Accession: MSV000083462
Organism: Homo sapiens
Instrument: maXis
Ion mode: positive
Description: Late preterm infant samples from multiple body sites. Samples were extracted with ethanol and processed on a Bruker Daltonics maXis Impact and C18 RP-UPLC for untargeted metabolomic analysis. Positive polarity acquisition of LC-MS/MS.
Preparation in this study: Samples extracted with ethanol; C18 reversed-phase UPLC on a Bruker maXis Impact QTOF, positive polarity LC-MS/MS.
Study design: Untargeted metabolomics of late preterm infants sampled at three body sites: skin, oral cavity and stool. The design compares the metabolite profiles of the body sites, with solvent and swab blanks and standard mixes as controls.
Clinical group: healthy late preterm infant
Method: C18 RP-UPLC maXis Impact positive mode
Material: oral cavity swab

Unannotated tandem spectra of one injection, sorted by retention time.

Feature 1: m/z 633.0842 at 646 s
strong (>30%): 630.102 629.768 629.433
medium (5-30%): 630.436 629.097 622.429 621.421 597.315 563.380 539.270 505.335 481.231 447.297 423.187 389.252 365.146 309.100 307.106 261.136 251.060 249.064 247.046 233.114 232.114 209.030 203.093 174.072 99.082

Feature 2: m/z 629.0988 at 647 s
strong (>30%): 629.098
medium (5-30%): 621.420 563.377 505.337 447.295 389.252
weak (<5%): 622.425 564.380 525.354 506.338 496.333 467.812 467.310 448.296 438.790 438.290 409.268 380.248 371.241 351.226 331.211 313.199 249.063 203.093 186.124 175.133 174.073 117.092

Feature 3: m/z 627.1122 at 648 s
strong (>30%): 624.036 621.420 563.378 505.336 496.331 467.311 447.294 438.290 409.270 389.252 380.247 313.198 175.133 157.104 117.092
medium (5-30%): 506.338 496.832 448.297 438.794 409.769 390.258 380.749 371.242 351.227 331.211 233.176 186.126 99.082

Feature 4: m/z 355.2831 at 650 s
strong (>30%): 355.283
medium (5-30%): 353.157 133.974 116.969 115.964

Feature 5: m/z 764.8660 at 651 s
strong (>30%): 764.866
medium (5-30%): 737.500 679.463 621.421 583.393 563.377 554.873 554.375 525.855 525.353 505.337 496.831 496.331 467.810 467.311 447.295 438.790 438.290 409.772 409.269 389.253 380.248 233.174 215.145 186.124 175.134 157.122 117.092

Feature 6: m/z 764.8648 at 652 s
strong (>30%): 764.865
medium (5-30%): 737.506 679.461 621.420 583.395 563.378 554.877 554.373 525.857 525.351 505.338 496.833 496.331 467.813 467.312 447.295 438.792 438.290 409.770 409.270 389.251 380.251 351.227 233.175 186.125 175.133 117.092 99.082

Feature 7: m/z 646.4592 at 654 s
strong (>30%): 621.417 505.335 447.294 389.252 254.957 236.947 233.938 231.942 213.933 156.991 133.975 117.092 115.965
medium (5-30%): 563.379 496.332 472.306 467.805 467.310 438.289 425.269 409.269 397.244 313.201 238.944 215.927 186.125 175.134 117.960

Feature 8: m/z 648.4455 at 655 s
strong (>30%): 648.445
medium (5-30%): 621.420 563.377 505.336 496.335 467.311 447.293 438.290 409.266 389.253 337.105 254.958 236.946 233.938 231.943 215.928 213.931 156.992 133.976 117.092 115.964
weak (<5%): 496.832 380.249 371.242 256.954 195.922 175.132 117.959

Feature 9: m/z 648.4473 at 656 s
strong (>30%): 648.447
medium (5-30%): 621.420 563.379 505.339 467.312 447.294 438.288 409.269 389.251 337.106 231.942 213.932 156.991 117.092 115.965
weak (<5%): 525.352 496.838 496.330 467.811 438.793 380.250 371.244 254.958 236.946 233.937 175.134 133.974 117.960

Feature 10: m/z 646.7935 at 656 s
strong (>30%): 621.422 563.378 525.353 505.336 496.331 467.813 467.311 447.295 438.291 409.267 389.252 380.248 371.244 351.225 331.212 254.958 236.948 233.939 231.942 213.932 175.133 157.104 156.991 133.975 117.092 115.964
medium (5-30%): 215.927 186.125

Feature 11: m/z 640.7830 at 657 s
strong (>30%): 638.432 621.421 563.380 505.336 496.330 467.312 447.293 438.794 438.289 409.269 389.253 380.249 371.243 351.225 331.211 233.176 175.134 117.091
medium (5-30%): 638.100 564.378 525.352 506.341 467.815 409.770 313.200 186.125 157.122 99.082

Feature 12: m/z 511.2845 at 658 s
strong (>30%): 142.939
medium (5-30%): 426.799 422.809 381.801 336.797 332.813 318.794 144.939 115.967

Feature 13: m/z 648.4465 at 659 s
strong (>30%): 648.446
medium (5-30%): 621.421 563.377 505.333 447.294 438.290 389.252
weak (<5%): 622.421 564.383 506.340 496.833 496.332 467.813 467.313 448.296 438.790 409.268 380.751 380.248 371.244 351.226 313.198 231.942 213.931 175.133 117.092 115.964 99.081

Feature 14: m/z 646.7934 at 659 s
strong (>30%): 621.419 563.377 505.337 496.330 467.311 447.294 438.290 409.267 389.250 380.249 351.228 231.943 175.134 117.092
medium (5-30%): 622.424 564.383 554.374 525.350 506.337 496.834 467.812 448.299 438.791 371.242 313.199 213.932 186.125 115.964

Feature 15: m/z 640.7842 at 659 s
strong (>30%): 621.420 563.379 525.352 505.336 496.331 467.311 447.294 438.792 438.286 409.770 409.268 389.252 380.246 313.200 175.134 117.092
medium (5-30%): 554.379 496.833 467.813 371.242 351.225 342.222 331.209 233.173 186.123 157.123 157.103 115.076

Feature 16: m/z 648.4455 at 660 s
strong (>30%): 648.447
medium (5-30%): 621.421 563.379 505.337 447.294 438.289 409.268 389.252
weak (<5%): 622.425 564.380 525.354 496.834 496.332 467.813 467.311 448.297 438.791 380.249 371.242 351.225 331.209 313.200 233.175 231.942 213.933 186.124 175.133 117.091

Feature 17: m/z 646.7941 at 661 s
strong (>30%): 622.426 621.420 563.379 525.355 505.336 496.333 467.310 447.295 438.793 438.290 409.268 389.252 380.247 313.198 186.125 175.134 117.091
medium (5-30%): 564.380 506.336 467.812 409.769 371.242 351.227 331.208 231.944 213.932 157.123 157.103

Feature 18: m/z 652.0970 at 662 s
strong (>30%): 649.115 648.781 648.445
medium (5-30%): 649.782 649.449 648.112 174.073
weak (<5%): 621.420 563.381 505.337 481.230 447.292 365.146 337.105 249.063 232.115 209.032 203.094

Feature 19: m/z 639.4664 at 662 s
strong (>30%): 621.419 563.378 505.336 496.330 467.811 467.312 447.295 438.794 438.290 409.772 409.271 389.252 380.247 313.199 233.175 175.134 117.091
medium (5-30%): 525.855 525.354 448.297 371.241 351.227 331.211 322.204 186.125 157.122 157.104 99.082

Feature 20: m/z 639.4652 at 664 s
strong (>30%): 621.420 563.378 525.352 505.335 496.330 467.817 467.311 447.294 438.791 438.292 409.771 409.269 389.251 380.248 371.242 313.199 233.176 186.125 175.132 157.120 157.105 117.092
medium (5-30%): 506.341 496.831 448.295 351.227 331.212 99.081

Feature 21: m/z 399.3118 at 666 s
strong (>30%): 399.310
medium (5-30%): 247.934 133.974 118.970 117.959 116.972 115.964
weak (<5%): 393.975 379.313 333.952 149.988 135.970

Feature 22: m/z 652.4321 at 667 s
strong (>30%): 649.450 649.115 648.781
medium (5-30%): 650.118 649.790 648.447 621.423 563.383 539.274 505.338 447.289 423.187 365.147 337.103 249.062 232.114 209.033 203.093 174.071
weak (<5%): 648.112 597.312 481.232 363.144 338.109 307.105 247.048 175.133 155.080

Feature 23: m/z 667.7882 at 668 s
strong (>30%): 667.795
medium (5-30%): 622.424 621.420 563.373 525.350 505.333 447.292 438.285 409.267 389.252 232.115
weak (<5%): 664.470 564.368 496.332 467.811 467.310 455.261 448.298 445.281 410.275 409.766 380.755 351.224 215.147 203.095 175.133 174.074 117.091

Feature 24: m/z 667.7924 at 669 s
strong (>30%): 667.794
medium (5-30%): 621.421 563.377 505.335 496.333 447.293 438.289 409.272 389.251 117.091
weak (<5%): 622.417 583.395 525.860 525.355 487.326 467.811 467.316 448.298 438.788 429.287 380.249 351.225 313.199 290.154 175.132 174.072 157.104 115.963

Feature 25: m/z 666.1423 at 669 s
strong (>30%): 664.471 663.468 622.429 621.423 563.376 505.332 496.334 467.809 467.317 448.296 447.292 438.792 438.299 409.770 409.270 389.255 371.243 351.228 313.197 261.136 233.175 186.126 175.136 174.073 117.092 99.082
medium (5-30%): 496.833 331.208

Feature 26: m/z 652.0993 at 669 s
strong (>30%): 649.117 648.781 648.447
medium (5-30%): 649.787 649.447 648.120 621.422 337.104
weak (<5%): 648.908 648.356 563.376 505.338 389.253 338.110 264.271 249.065 203.092 174.071

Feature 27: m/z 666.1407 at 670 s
strong (>30%): 663.468 621.422 563.381 554.369 525.351 505.337 496.833 496.333 467.813 467.309 448.299 447.293 438.788 438.291 409.268 389.252 380.247 379.239 371.244 331.208 313.200 186.124 175.133 117.091 115.074 108.087
medium (5-30%): 664.470 380.749

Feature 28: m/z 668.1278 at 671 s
strong (>30%): 668.127
medium (5-30%): 621.422 563.376 525.350 505.335 496.332 467.308 447.293 438.290 409.268 389.254 380.247 371.241 351.227 117.092
weak (<5%): 622.422 554.374 496.835 467.810 438.789 409.771 380.748 313.201 233.175 186.124 175.134 157.104 99.081

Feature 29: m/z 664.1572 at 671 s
strong (>30%): 621.423 563.379 554.377 525.350 505.335 496.332 467.812 467.311 447.293 438.791 438.291 409.771 409.268 389.251 380.247 331.210 233.174 186.125 175.134 117.092 115.076
medium (5-30%): 583.397 496.835 448.299 429.286 313.201 157.121 157.106

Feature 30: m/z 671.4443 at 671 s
strong (>30%): 668.462 668.128 667.795
medium (5-30%): 669.131 668.796 667.461
weak (<5%): 669.472 203.095

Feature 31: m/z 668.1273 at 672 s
strong (>30%): 668.128
medium (5-30%): 621.419 563.379 505.337 496.334 467.815 467.310 447.293 438.290 409.269 389.251 380.245 351.227 331.210 313.199 175.134 117.091
weak (<5%): 622.425 564.385 554.374 525.353 506.340 496.836 438.792 409.772 371.242 233.175 186.124

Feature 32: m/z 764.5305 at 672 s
strong (>30%): 764.532
medium (5-30%): 737.504 679.465 621.420 554.376 525.855 525.353 505.339 496.832 496.336 467.311 447.293 438.791 438.287 409.267 389.252 380.250 186.124 175.134 157.123 117.091
weak (<5%): 738.513 612.420 583.395 563.381 467.813 351.226 313.200

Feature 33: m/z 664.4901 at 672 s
strong (>30%): 621.422 563.376 525.352 505.337 496.333 467.812 467.312 447.293 438.289 409.269 389.252 380.248 331.209 233.174 186.124 175.133 117.092
medium (5-30%): 622.422 525.855 503.322 438.794 409.770 380.746 371.241 313.198 157.122 157.105 115.076

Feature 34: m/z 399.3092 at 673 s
strong (>30%): 399.309
medium (5-30%): 379.314 313.948 271.930 177.981 149.986 133.972 117.959 116.973 115.964

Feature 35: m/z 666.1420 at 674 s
strong (>30%): 621.419 563.378 525.354 505.338 496.333 467.311 447.294 438.793 438.289 409.767 409.270 389.251 380.247 313.199 186.124 175.133 157.104 117.091
medium (5-30%): 622.427 506.339 496.833 467.811 448.296 371.240 351.225 233.175 157.123 99.081

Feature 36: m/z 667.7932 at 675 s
strong (>30%): 667.793
medium (5-30%): 621.420 505.337 467.310 447.295 409.269
weak (<5%): 564.382 563.378 554.373 525.854 525.352 496.835 496.332 467.814 448.295 438.791 438.291 409.770 389.250 380.248 371.242 351.226 313.199 233.175 186.124 175.133 157.104 117.091

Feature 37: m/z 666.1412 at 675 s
strong (>30%): 621.420 563.377 525.353 505.337 496.331 467.812 467.310 447.293 438.793 438.289 409.770 409.266 389.251 380.246 186.125 175.133 117.091
medium (5-30%): 554.375 506.338 496.834 448.298 380.748 371.241 351.227 313.200 233.176 157.122 157.105

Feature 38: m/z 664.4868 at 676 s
strong (>30%): 621.421 563.378 525.351 505.336 496.331 467.813 467.312 447.293 438.789 438.290 409.771 409.269 389.253 380.247 371.240 351.227 186.125 175.133 117.091
medium (5-30%): 554.375 525.855 496.835 342.221 331.212 313.198 233.176 157.122 99.082

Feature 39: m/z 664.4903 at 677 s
strong (>30%): 621.421 563.378 525.353 505.336 496.833 496.332 467.814 467.310 447.294 438.791 438.289 409.269 389.251 380.247 186.124 175.134 117.092
medium (5-30%): 554.373 506.339 409.769 380.749 371.240 351.226 331.210 313.200 233.176 157.106 99.081

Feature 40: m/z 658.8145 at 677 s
strong (>30%): 621.421 563.379 525.354 505.335 496.835 496.331 467.814 467.312 447.295 438.791 438.288 409.772 409.267 389.249 380.246 351.225 313.201 233.175 186.125 175.132 157.104 117.092
medium (5-30%): 554.370 525.855 448.296 371.241 331.210 99.081

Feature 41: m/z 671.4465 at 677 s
strong (>30%): 668.462 668.128 667.793
medium (5-30%): 669.130 668.795 667.458

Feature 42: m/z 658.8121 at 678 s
strong (>30%): 621.421 563.379 525.352 505.337 496.835 496.332 467.813 467.311 447.293 438.790 438.289 409.770 409.268 389.252 380.753 380.247 371.241 313.200 233.177 175.133 157.123 117.092
medium (5-30%): 506.340 390.253 331.209 186.124 157.104 115.076

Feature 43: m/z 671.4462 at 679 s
strong (>30%): 668.462 668.128 667.794
medium (5-30%): 669.130 668.796 667.458

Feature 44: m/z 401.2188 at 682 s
strong (>30%): 399.311 352.679 115.965
medium (5-30%): 354.684 354.181 353.681 353.180 344.665 331.953 325.651 324.650 278.080 266.099 264.102 248.072 247.932 246.920 246.092 230.061 208.040 191.144 147.117 135.967 133.973 126.957 118.966 117.961 116.973

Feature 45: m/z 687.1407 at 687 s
strong (>30%): 687.141
medium (5-30%): 685.438 679.459 621.423 505.333 467.308 447.293 409.266 389.251
weak (<5%): 680.456 668.124 667.789 667.461 563.378 554.376 525.354 496.837 496.332 467.811 438.790 438.291 429.282 380.246 371.241 313.200 186.126 117.091 115.078

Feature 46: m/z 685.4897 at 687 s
strong (>30%): 680.471 679.460 621.419 563.378 554.380 525.350 505.337 496.331 467.312 447.295 438.792 438.290 409.764 409.269 389.251 380.746 380.250 313.202 186.124 175.133 117.092
medium (5-30%): 564.388 506.340 496.828 371.243 233.176 215.145 115.076

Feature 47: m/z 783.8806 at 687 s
strong (>30%): 783.879
medium (5-30%): 737.504 563.384 554.374 525.352 505.337 496.833 496.332 467.813 467.312 447.295 438.291 409.270 389.254 380.248 313.198 175.132 117.092
weak (<5%): 679.467 621.423 612.416 583.394 525.852 438.792 351.227 331.213 186.124 157.124

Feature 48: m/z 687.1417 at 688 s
strong (>30%): 687.141
medium (5-30%): 685.438 679.461 505.336 467.311 447.292 438.287 409.269
weak (<5%): 622.425 621.420 563.377 554.878 554.372 525.354 506.338 496.831 496.332 467.813 409.768 389.253 380.246 371.242 351.225 313.200 186.125 175.133 117.092 99.081

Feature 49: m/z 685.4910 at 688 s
strong (>30%): 680.464 679.459 621.423 563.377 525.861 525.354 505.336 496.330 467.814 467.313 448.299 447.296 438.792 438.291 409.772 409.269 389.251 380.247 233.176 186.125 175.133 157.123 117.091
medium (5-30%): 554.374 380.746 313.198 215.146 115.076

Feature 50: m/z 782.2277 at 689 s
strong (>30%): 737.507 679.462 621.421 583.899 583.395 563.382 554.379 525.855 525.354 505.337 496.833 496.331 467.812 467.311 447.296 438.790 438.290 409.268 389.251 380.251 351.230 175.133 157.105 117.092
medium (5-30%): 612.418 371.242 233.176 186.124

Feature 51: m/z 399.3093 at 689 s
strong (>30%): 399.308 115.965
medium (5-30%): 397.331 397.300 311.944 151.983 133.974 117.961 116.973 107.083
